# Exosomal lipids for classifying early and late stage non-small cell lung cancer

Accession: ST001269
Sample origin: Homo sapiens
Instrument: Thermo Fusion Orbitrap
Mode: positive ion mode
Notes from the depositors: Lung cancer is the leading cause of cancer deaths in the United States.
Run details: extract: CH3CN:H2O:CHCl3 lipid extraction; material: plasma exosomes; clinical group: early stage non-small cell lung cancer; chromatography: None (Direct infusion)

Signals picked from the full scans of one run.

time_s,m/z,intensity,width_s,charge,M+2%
308,303.193,1.3e5,75,-,-
308,299.162,1.1e5,172,-,-
308,294.206,1.0e5,172,-,-
308,463.150,9.9e4,172,-,-
308,384.223,9.8e4,97,-,-
308,690.618,9.7e4,178,-,-
308,227.164,7.0e4,172,-,-
308,299.306,6.1e4,97,-,-
308,196.126,6.0e4,27,-,-
308,346.295,5.4e4,135,-,-
308,317.209,5.3e4,27,-,-
308,738.550,5.1e4,124,-,-
308,522.437,4.6e4,65,-,-
308,358.332,3.9e4,102,-,-
314,680.480,4.2e6,167,1,9
314,288.290,3.6e6,22,-,-
314,195.102,2.9e6,172,1,-
314,193.122,2.2e6,54,1,-
314,663.454,1.9e6,167,1,9
314,432.280,1.8e6,97,1,-
314,388.254,1.8e6,97,1,-
314,476.307,1.4e6,97,1,-
314,221.154,1.4e6,54,1,-
314,344.228,1.3e6,167,1,-
314,529.462,1.1e6,48,1,6
314,520.333,1.0e6,97,1,-
314,429.240,9.6e5,172,-,-
314,300.202,7.7e5,27,1,-
314,666.618,7.5e5,178,1,-
314,701.410,6.7e5,167,1,11
314,675.678,6.6e5,178,-,-
314,564.359,6.4e5,97,-,-
314,304.285,5.4e5,92,1,-
314,327.201,5.0e5,167,-,-
314,736.543,4.5e5,162,-,-
314,560.328,4.1e5,97,1,-
314,179.107,4.0e5,48,-,-
314,530.465,3.9e5,59,1,-
314,516.302,3.9e5,92,1,-
314,371.228,3.6e5,97,1,-
314,604.354,3.5e5,92,1,-
314,472.275,3.3e5,92,1,-
314,578.514,3.0e5,54,-,-
314,239.128,2.9e5,75,-,-
314,220.178,2.8e5,38,-,-
314,687.548,2.8e5,172,-,-
314,299.185,2.7e5,32,-,-
314,271.154,2.5e5,32,-,-
314,255.159,2.5e5,59,-,-
314,225.112,2.4e5,32,-,-
314,648.380,2.3e5,92,-,-
314,186.222,2.3e5,178,-,-
314,332.316,2.2e5,92,-,-
314,331.224,2.2e5,156,-,-
314,428.249,2.0e5,92,-,-
314,473.399,1.9e5,48,1,-
314,376.298,1.8e5,172,-,-
314,668.634,1.8e5,178,1,-
314,564.499,1.8e5,65,1,-
314,283.190,1.7e5,54,-,-
314,241.143,1.6e5,38,-,-
314,582.465,1.6e5,27,-,-
314,269.138,1.6e5,54,-,-
314,269.175,1.5e5,59,-,-
314,277.180,1.5e5,172,-,-
314,368.425,1.4e5,27,-,-
314,692.406,1.4e5,92,-,-
314,267.159,1.4e5,59,-,-
314,608.473,1.4e5,92,-,-
314,569.454,1.4e5,75,-,-
314,415.254,1.3e5,97,-,-
314,518.317,1.3e5,92,-,-
314,191.107,1.2e5,86,-,-
314,447.347,1.2e5,172,-,-
314,253.143,1.1e5,59,-,-
314,608.877,1.1e5,140,-,-
314,257.138,1.1e5,32,-,-
314,285.170,1.1e5,43,-,-
314,327.217,1.0e5,32,-,-
314,267.195,1.0e5,54,-,-
314,900.802,1.0e5,172,-,-
314,297.170,9.8e4,38,-,-
314,538.431,9.7e4,81,-,-
314,626.484,9.5e4,81,-,-
314,353.209,9.5e4,172,-,-
314,612.432,9.4e4,86,-,-
314,227.128,9.2e4,54,-,-
314,255.123,9.0e4,38,-,-
314,540.889,8.8e4,156,-,-
314,333.204,8.7e4,59,-,-
314,582.458,8.7e4,92,-,-
314,907.713,8.7e4,81,-,-
314,211.096,8.1e4,162,-,-
314,199.133,8.0e4,102,-,-
314,313.201,7.9e4,70,-,-
314,458.348,7.8e4,178,-,-
314,530.354,7.6e4,97,-,-
314,405.264,7.4e4,172,-,-
314,593.489,7.3e4,54,-,-
314,291.195,7.3e4,65,-,-
